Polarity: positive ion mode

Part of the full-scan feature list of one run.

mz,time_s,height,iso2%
114.971,682,7.1e0,-
112.515,683,1.4e1,-
112.958,684,1.4e1,-
140.989,685,1.6e1,-
101.071,685,8.1e0,-
240.099,685,1.1e1,-
149.020,685,8.1e0,-
139.981,686,4.2e1,-
128.950,686,2.8e1,-
529.253,686,1.6e1,-
412.201,686,1.2e1,-
157.998,687,1.3e1,-
353.262,688,6.4e1,-
186.957,688,3.6e1,-
117.957,688,1.3e1,-
112.512,689,1.7e1,-
223.984,689,1.3e1,-
543.304,689,9.1e0,-
184.977,690,3.0e1,-
143.066,690,1.0e1,-
633.187,690,9.2e0,-
141.957,690,4.8e1,-
537.291,690,4.6e1,-
130.002,691,9.1e0,-
169.969,692,1.0e1,-
157.083,692,1.6e1,-
469.218,693,1.9e1,-
542.317,693,1.2e1,-
113.964,694,4.3e1,-
115.962,694,2.5e1,-
130.966,694,2.4e1,-
100.009,694,1.9e1,-
154.988,694,1.0e1,-
354.272,695,1.1e1,-
154.961,695,1.1e1,-
113.961,695,4.1e1,-
112.515,695,1.7e1,-
113.012,695,1.5e1,-
157.996,696,1.2e1,-
146.975,698,1.0e1,-
140.992,699,2.0e1,-
139.986,700,3.7e1,-
182.972,700,2.7e1,-
100.010,700,1.2e1,-
452.221,700,1.1e1,-
143.061,700,9.1e0,-
178.986,700,7.1e0,-
145.918,701,8.6e0,-
353.263,701,3.7e1,-
117.958,701,1.7e1,-
335.255,702,4.2e1,-
184.982,702,2.6e1,-
529.249,702,2.0e1,-
114.014,702,7.1e0,-
113.963,703,5.1e1,-
139.981,704,3.3e1,-
130.963,704,2.4e1,-
113.014,704,1.7e1,-
141.954,705,5.2e1,-
115.962,705,2.5e1,-
241.878,705,1.8e1,-
128.953,705,2.8e1,-
140.989,706,1.8e1,-
184.980,707,3.5e1,-
143.066,707,8.1e0,-
158.960,708,6.6e1,-
143.955,708,3.1e1,-
111.979,708,1.4e1,-
169.977,708,1.3e1,-
279.224,708,1.8e1,-
142.986,709,1.5e1,-
124.955,709,7.1e0,-
137.958,709,1.2e1,-
154.965,709,9.9e0,-
111.517,710,3.3e1,-
337.256,710,1.3e1,-
101.503,710,9.1e0,-
114.070,710,7.1e0,-
243.875,711,1.0e1,-
140.957,711,1.5e1,-
100.008,711,1.3e1,-
128.949,712,3.0e1,-
157.080,712,1.8e1,-
138.977,712,1.0e1,-
141.958,713,5.0e1,-
145.951,713,1.7e1,-
101.007,714,7.1e0,-
484.378,715,3.7e1,-
489.326,715,4.2e1,-
358.247,716,2.1e1,-
165.982,716,1.2e1,-
113.962,716,4.6e1,-
130.965,716,2.2e1,-
402.282,717,2.4e1,-
423.324,717,1.8e1,-
459.325,717,1.7e1,-
112.511,717,1.6e1,-
125.965,717,1.4e1,-
445.306,717,6.6e1,-
379.295,717,3.6e1,-
